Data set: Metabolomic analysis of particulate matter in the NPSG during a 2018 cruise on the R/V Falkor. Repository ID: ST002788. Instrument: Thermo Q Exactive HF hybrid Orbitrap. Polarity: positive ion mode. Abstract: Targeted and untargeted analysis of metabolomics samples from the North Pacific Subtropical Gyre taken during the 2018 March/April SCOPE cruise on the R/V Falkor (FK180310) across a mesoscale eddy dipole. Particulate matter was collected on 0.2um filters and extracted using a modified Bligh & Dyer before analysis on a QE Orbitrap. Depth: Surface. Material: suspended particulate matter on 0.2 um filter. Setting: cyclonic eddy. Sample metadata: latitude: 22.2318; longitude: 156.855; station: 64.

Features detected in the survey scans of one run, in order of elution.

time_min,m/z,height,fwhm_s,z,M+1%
5.73,118.039,9.9e4,5,-,-
5.73,383.205,9.9e4,42,-,-
5.73,272.149,9.3e4,144,-,-
5.73,344.207,9.2e4,36,-,-
5.73,422.239,8.3e4,173,-,-
5.73,83.050,7.0e4,14,-,-
5.73,185.154,7.0e4,14,-,-
5.73,363.221,6.1e4,5,-,-
5.75,117.993,2.3e5,13,-,-
5.75,118.205,1.3e5,19,-,-
5.75,274.201,8.3e4,87,-,-
5.75,396.223,7.4e4,45,-,-
5.76,117.991,2.2e5,19,-,-
5.76,264.181,9.2e4,87,-,-
5.76,183.028,7.4e4,7,-,-
5.78,233.915,2.3e5,64,-,-
5.78,126.105,1.2e5,15,-,-
5.78,225.208,8.2e4,94,-,-
5.78,87.056,5.6e4,7,-,-
5.79,355.935,3.9e5,122,-,-
5.79,380.228,2.7e5,140,-,-
5.79,123.103,2.5e5,21,-,-
5.79,235.913,2.4e5,34,-,-
5.79,285.132,1.7e5,255,-,-
5.79,227.329,1.3e5,9,-,-
5.79,102.056,1.2e5,24,-,-
5.79,390.212,1.1e5,104,-,-
5.79,84.064,9.7e4,127,-,-
5.79,154.123,9.3e4,144,-,-
5.79,241.179,8.9e4,13,-,-
5.81,357.099,1.4e5,95,-,-
5.81,150.091,1.2e5,30,-,-
5.81,228.196,1.2e5,191,-,-
5.81,196.133,1.1e5,418,-,-
5.81,266.223,1.1e5,81,-,-
5.81,325.163,1.0e5,147,-,-
5.81,275.149,8.4e4,7,-,-
5.81,330.191,7.6e4,39,-,-
5.81,101.080,6.8e4,5,-,-
5.81,415.195,6.2e4,6,-,-
5.81,367.172,5.2e4,6,-,-
5.82,352.233,1.5e5,51,-,-
5.82,231.116,8.0e4,15,-,-
5.82,158.101,6.4e4,10,-,-
5.84,94.546,2.7e5,12,-,-
5.84,422.275,8.2e4,50,-,-
5.85,292.176,2.7e5,146,-,-
5.85,378.213,2.4e5,143,-,-
5.85,308.171,2.2e5,112,-,-
5.85,267.159,1.6e5,155,-,-
5.85,382.244,1.4e5,96,-,-
5.85,151.148,9.8e4,145,-,-
5.85,161.096,9.4e4,180,-,-
5.85,259.154,6.4e4,12,-,-
5.85,184.105,6.1e4,9,-,-
5.87,248.149,2.9e5,167,-,-
5.87,118.019,1.5e5,12,-,-
5.87,338.217,1.1e5,90,-,-
5.87,239.164,1.1e5,298,-,-
5.87,350.181,1.0e5,147,-,-
5.87,329.196,9.9e4,15,-,-
5.87,286.165,8.7e4,60,-,-
5.87,332.170,8.3e4,119,-,-
5.87,246.134,8.2e4,162,-,-
5.87,221.117,8.2e4,35,-,-
5.87,337.205,8.1e4,110,-,-
5.87,228.160,7.9e4,101,-,-
5.87,424.254,7.7e4,10,-,-
5.87,299.185,7.6e4,45,-,-
5.87,214.108,7.6e4,10,-,-
5.87,434.275,7.4e4,13,-,-
5.87,207.138,6.8e4,4,-,-
5.87,284.149,6.1e4,9,-,-
5.88,318.191,3.8e5,143,-,-
5.88,169.134,1.5e5,84,-,-
5.88,285.170,1.3e5,143,-,-
5.88,368.228,1.1e5,92,-,-
5.88,287.148,1.1e5,72,-,-
5.88,410.239,9.4e4,85,-,-
5.88,411.989,9.3e4,22,-,-
5.88,325.201,7.8e4,133,-,-
5.88,226.144,7.4e4,90,-,-
5.88,228.131,6.9e4,59,-,-
5.88,402.249,6.5e4,13,-,-
5.88,153.102,6.4e4,8,-,-
5.88,317.160,6.3e4,9,-,-
5.90,339.345,2.4e5,190,-,-
5.90,299.148,1.3e5,88,-,-
5.90,327.142,1.2e5,96,-,-
5.90,315.180,1.1e5,49,-,-
5.90,297.132,1.1e5,71,-,-
5.90,448.255,8.9e4,18,-,-
5.90,226.108,7.9e4,268,-,-
5.90,175.112,7.7e4,6,-,-
5.90,427.231,6.8e4,8,-,-
5.90,113.071,6.7e4,13,-,-
5.90,273.170,6.3e4,51,-,-
5.90,84.045,6.1e4,24,-,-
5.90,338.181,5.9e4,10,-,-
5.91,269.088,3.6e5,19,1,18
